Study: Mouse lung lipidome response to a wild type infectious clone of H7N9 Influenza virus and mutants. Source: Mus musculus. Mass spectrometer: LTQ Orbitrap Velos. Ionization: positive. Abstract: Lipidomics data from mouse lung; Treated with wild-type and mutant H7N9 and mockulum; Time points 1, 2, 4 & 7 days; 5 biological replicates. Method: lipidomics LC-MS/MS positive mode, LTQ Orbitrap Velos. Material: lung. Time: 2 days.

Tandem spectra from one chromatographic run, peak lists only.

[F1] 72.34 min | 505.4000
281.102 9
283.060 14
417.060 11
431.406 7
445.442 14
447.165 14
449.394 7
459.478 7
463.521 6
469.563 15
487.484 100
488.348 32
489.296 8
497.140 13

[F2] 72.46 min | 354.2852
103.054 100
175.032 67
335.200 1
336.382 8
337.226 31

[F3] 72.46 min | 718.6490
100.112 6
125.000 2
184.073 100
192.792 1
265.871 1
299.995 1
372.249 1
428.991 1
585.253 1

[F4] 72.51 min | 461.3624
83.081 6
85.090 24
99.087 30
113.041 5
141.010 65
148.921 10
155.043 43
289.081 100
302.166 6
303.117 75
307.154 38
321.120 28
443.235 18
444.210 2

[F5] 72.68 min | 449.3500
85.105 24
86.087 9
99.066 21
141.060 76
142.110 66
143.103 19
289.156 44
290.169 100
291.149 100
307.245 12
308.195 26
309.170 28
431.291 70
432.375 10

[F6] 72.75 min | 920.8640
184.074 100
461.516 14
542.648 13
606.552 17
620.561 23
622.583 27
648.619 22
878.855 11

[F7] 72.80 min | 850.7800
549.529 6
550.573 4
551.545 40
552.496 3
553.528 2
575.520 2
576.658 10
577.565 100
578.515 5
579.560 8
604.588 1
605.646 4
832.836 1
833.778 8

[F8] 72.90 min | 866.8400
184.083 21
262.252 21
537.616 21
551.621 32
565.576 50
566.739 23
579.674 47
593.663 89
607.675 28
610.701 84
612.705 24
807.655 68
849.000 100
849.851 47

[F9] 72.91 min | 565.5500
155.087 17
169.156 11
225.166 11
253.284 16
281.275 53
297.315 10
309.349 44
325.381 18
371.110 17
505.526 15
507.451 10
529.542 10
547.458 100
548.390 22

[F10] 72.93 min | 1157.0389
575.529 19
577.526 32
601.606 33
603.553 55
605.583 7
855.888 18
857.848 100
859.841 12
883.802 66
885.847 3
1121.506 6
1138.183 4
1139.418 12
1140.203 14

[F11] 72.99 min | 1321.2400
546.430 8
845.076 9
924.942 9
1055.568 15
1175.984 11
1261.285 13
1264.332 9
1277.251 13
1285.294 27
1287.334 17
1289.399 12
1291.839 27
1303.003 100
1303.803 18

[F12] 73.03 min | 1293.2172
898.119 13
1040.759 20
1041.908 22
1082.034 12
1135.489 14
1193.101 16
1205.272 18
1229.498 16
1231.472 11
1233.359 29
1265.491 13
1274.794 20
1275.472 100
1276.395 22

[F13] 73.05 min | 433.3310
85.112 36
99.122 15
127.055 59
141.059 63
148.962 18
210.932 4
275.031 97
289.082 100
293.107 27
307.125 20
318.976 4
320.854 30
322.893 19
415.338 17

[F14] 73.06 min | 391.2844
71.096 11
113.070 33
148.961 91
166.975 18
233.080 1
251.077 1
261.048 22
275.213 1
279.115 100
331.300 1
333.289 1
355.328 1
373.423 9
374.346 1

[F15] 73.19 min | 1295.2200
1040.981 21
1041.896 21
1043.021 65
1043.824 24
1083.059 28
1083.975 16
1193.421 13
1197.294 25
1235.398 33
1249.196 21
1253.235 14
1259.307 16
1277.515 100
1278.416 14

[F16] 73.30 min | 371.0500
129.012 21
147.029 21
161.133 12
195.031 16
234.277 11
241.219 21
244.231 14
258.305 10
259.203 59
260.279 11
294.954 12
329.031 100
353.231 31
355.111 34

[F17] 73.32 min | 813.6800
183.996 100
627.915 2
628.583 13
683.559 1
701.683 2
739.674 1
753.834 3
754.781 1
756.792 2
767.743 2
777.882 3
778.682 2
795.718 55
796.744 5

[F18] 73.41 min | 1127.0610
395.389 7
483.515 5
545.607 5
585.762 5
803.655 5
917.880 8
953.999 7
1067.021 10
1068.167 6
1091.255 7
1095.394 5
1108.265 9
1109.210 33
1110.074 100

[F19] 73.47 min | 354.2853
103.052 100
175.031 75
335.098 1
336.400 8
337.236 33

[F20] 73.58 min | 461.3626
83.096 6
85.097 25
99.065 31
113.072 6
141.087 65
148.953 10
155.068 48
167.018 3
289.062 100
303.082 78
307.151 39
321.177 31
405.245 4
443.307 17

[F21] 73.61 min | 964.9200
577.537 27
578.551 84
579.644 74
606.709 17
607.573 21
662.664 18
663.656 40
664.666 63
665.710 81
689.700 19
690.711 72
691.715 100
946.793 12
947.906 27

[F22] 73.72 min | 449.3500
85.112 28
99.108 22
141.028 81
142.055 70
143.068 17
289.107 43
290.110 100
291.116 98
308.234 29
309.131 34
389.268 12
430.471 12
431.367 62
432.297 10

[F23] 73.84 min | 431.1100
98.984 100
100.112 2
123.081 1
149.045 2
165.091 2
208.953 35
210.950 16
316.926 2
318.922 3
320.919 6
343.016 4
359.028 1
361.026 7

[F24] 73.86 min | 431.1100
208.891 10
210.899 5
237.023 100
289.119 3
318.922 51
319.911 3
320.877 97
321.787 5
343.097 22
371.184 5
385.331 4
412.360 6
413.242 27
414.287 6

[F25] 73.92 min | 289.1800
106.043 45
107.100 34
114.156 7
165.135 7
191.242 11
227.174 10
229.022 61
230.019 15
231.169 12
243.202 29
247.240 14
261.268 14
271.139 100
272.152 32

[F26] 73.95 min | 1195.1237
483.477 4
503.591 6
613.692 4
619.682 4
687.824 6
749.759 5
885.925 4
954.065 4
1022.016 6
1028.146 6
1096.152 4
1176.426 6
1177.292 8
1178.218 100

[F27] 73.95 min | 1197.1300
339.300 5
341.290 6
345.379 5
353.354 4
614.797 4
819.033 6
820.020 4
1024.144 5
1098.010 7
1137.346 5
1167.303 4
1178.590 16
1179.302 53
1180.275 100

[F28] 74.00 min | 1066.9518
653.607 16
681.654 6
717.753 18
719.829 5
745.831 18
765.780 8
767.890 5
793.789 5
1006.950 9
1011.044 6
1032.097 8
1048.257 17
1049.099 92
1050.070 100

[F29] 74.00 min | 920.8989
108.056 5
134.826 5
150.957 6
151.881 5
184.073 100
245.927 5
289.701 5
328.148 5
409.408 5
416.980 5
461.977 6
507.892 6
655.499 6
674.162 6

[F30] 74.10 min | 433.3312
85.097 31
99.082 14
127.046 54
141.036 61
148.901 18
210.965 5
275.094 84
289.056 100
293.111 25
307.177 21
320.897 31
322.963 20
415.439 13
416.316 5

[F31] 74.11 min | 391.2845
113.084 35
148.949 100
166.976 20
233.150 2
251.104 2
259.962 3
261.059 19
279.132 92
279.951 2
289.245 1
331.300 1
333.342 1
373.315 11
374.289 2

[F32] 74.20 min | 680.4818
563.259 2
568.356 4
606.480 6
608.486 6
617.594 5
620.613 4
622.677 3
624.314 34
635.564 2
644.619 5
645.591 8
646.757 2
662.486 100
663.535 22

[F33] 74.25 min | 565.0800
371.090 100
465.287 7
477.507 7
491.355 9
504.527 12
505.456 17
507.512 8
508.889 9
519.616 9
529.341 15
546.525 60
547.483 84
548.405 21
549.071 10

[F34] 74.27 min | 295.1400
123.126 7
137.061 6
149.178 9
159.095 7
177.186 6
179.069 5
207.203 8
221.139 5
235.085 17
237.062 36
249.167 11
259.233 19
277.205 100
278.185 9

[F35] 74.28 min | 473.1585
100.112 3
103.075 4
109.103 1
116.968 19
134.979 2
167.154 1
195.036 100
237.083 39
361.158 3
388.809 1
417.219 7

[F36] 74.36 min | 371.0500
100.124 6
128.956 23
147.006 21
161.106 6
194.969 25
241.068 21
259.088 74
294.910 10
311.193 8
328.944 100
352.258 12
353.124 44
354.297 7
355.065 35

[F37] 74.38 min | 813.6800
183.958 100
184.788 4
483.440 2
628.577 10
725.719 2
729.803 2
739.714 2
753.255 2
753.862 2
754.725 2
767.747 4
794.805 6
795.741 53
796.708 10

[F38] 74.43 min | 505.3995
151.135 6
375.238 5
417.372 6
429.240 6
445.405 12
447.373 11
448.369 5
459.427 6
461.285 5
469.500 14
486.751 10
487.439 100
488.332 26
489.123 6

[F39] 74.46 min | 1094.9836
599.588 11
747.525 12
773.901 37
797.839 7
821.959 8
981.565 7
1021.765 8
1035.060 14
1060.050 13
1062.384 6
1065.288 6
1076.293 33
1077.184 100
1078.128 95

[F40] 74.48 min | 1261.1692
393.347 5
611.766 5
717.776 5
756.602 5
907.827 9
1100.190 4
1103.256 5
1186.653 5
1199.491 7
1203.375 5
1225.036 7
1231.253 5
1243.272 100
1244.321 10

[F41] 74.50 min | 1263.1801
341.369 4
415.419 4
449.503 3
681.811 4
755.894 5
817.947 4
885.974 5
892.026 4
960.133 3
1090.095 5
1136.023 4
1164.215 4
1244.571 4
1246.182 100

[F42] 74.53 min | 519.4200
281.145 9
387.328 9
419.517 7
420.345 9
445.295 7
459.354 15
461.379 14
473.415 8
474.426 7
483.433 11
500.526 10
501.428 100
502.358 29
503.164 13

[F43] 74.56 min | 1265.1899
327.299 3
341.394 5
477.540 3
519.838 3
670.930 3
683.899 3
837.865 5
887.914 3
1092.248 3
1110.215 4
1205.378 3
1246.511 5
1247.650 17
1248.300 100

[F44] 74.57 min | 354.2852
103.055 100
119.087 1
175.082 70
335.415 2
336.399 7
337.255 28

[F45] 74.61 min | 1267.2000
340.253 12
614.913 6
666.335 6
836.949 7
957.662 6
1056.137 8
1168.269 6
1189.204 8
1222.558 8
1237.307 8
1248.645 13
1249.429 79
1250.306 100
1251.041 10

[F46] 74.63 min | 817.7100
184.033 100
185.021 17
186.046 5
573.478 2
632.666 2
743.594 2
757.646 5
759.437 3
771.892 2
781.589 4
797.906 2
799.048 6
799.811 44
800.745 8

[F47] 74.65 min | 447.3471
83.098 2
85.080 21
99.097 15
141.062 66
149.000 6
167.078 1
289.069 100
289.944 2
307.161 32

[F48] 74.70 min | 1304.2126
876.889 22
1137.316 13
1205.282 25
1216.412 21
1231.491 18
1242.517 53
1245.656 27
1247.569 43
1259.770 28
1261.333 27
1278.247 20
1286.875 74
1287.481 100
1288.258 82

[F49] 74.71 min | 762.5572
98.984 1
100.112 77
125.000 6
184.073 100
185.077 3
439.203 5
495.266 24
551.328 10
607.392 2

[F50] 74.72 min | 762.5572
184.024 22
282.076 2
357.181 1
505.139 2
577.804 2
607.551 8
663.459 100
664.393 4
702.800 4
717.737 2
727.483 4
743.938 3
744.689 12
745.794 13

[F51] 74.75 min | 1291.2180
395.350 11
951.027 15
1141.740 9
1216.822 12
1229.360 14
1231.474 26
1243.175 17
1245.183 12
1254.713 9
1255.774 17
1262.518 29
1272.379 23
1273.400 100
1274.172 13

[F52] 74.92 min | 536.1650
100.112 14
149.045 61
167.055 14
221.084 13
223.064 10
281.051 79
299.062 100
326.966 8
341.018 11
344.977 28
359.029 15
415.037 38
417.858 9
476.870 6

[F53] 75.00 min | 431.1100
125.112 3
208.947 10
210.932 6
237.093 65
318.895 51
319.906 5
320.916 100
341.190 3
342.117 4
342.982 16
371.172 7
412.482 7
413.289 28
414.301 8

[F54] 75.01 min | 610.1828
100.112 7
149.045 18
221.085 27
239.095 14
267.000 5
281.051 17
283.264 5
285.010 34
299.062 20
344.977 5
355.070 100
400.985 12
415.037 8
418.996 8

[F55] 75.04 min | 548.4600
97.065 3
97.102 3
100.112 100
101.116 9
109.101 4
123.081 3
123.117 4
144.168 2
181.866 2
221.117 2
305.141 3
306.140 4
370.066 2
548.453 3

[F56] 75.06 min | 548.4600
305.139 11
306.053 11
418.330 13
448.366 17
449.317 42
475.463 24
485.286 10
488.352 20
490.325 14
512.596 12
513.463 15
529.637 12
530.441 100
531.357 53

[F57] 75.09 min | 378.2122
97.113 13
99.090 13
109.067 7
113.084 11
115.050 14
123.121 13
157.128 9
248.209 9
318.253 11
335.187 9
336.299 8
343.272 15
360.285 100
361.245 63

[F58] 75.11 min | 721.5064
95.085 5
98.860 4
100.112 15
132.051 4
171.880 4
179.925 4
184.073 100
185.077 14
247.983 4
492.007 5
520.097 4
650.090 4

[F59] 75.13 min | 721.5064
184.101 22
485.391 10
493.408 12
519.469 9
573.581 9
647.444 9
659.862 12
661.601 50
663.667 10
685.739 10
686.968 15
702.793 16
703.771 100
704.852 27

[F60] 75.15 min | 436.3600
100.078 75
322.893 6
323.965 3
324.891 7
337.214 3
376.344 4
378.331 3
391.207 100
394.393 3
400.259 3
401.224 4
417.492 6
418.355 33
419.310 11
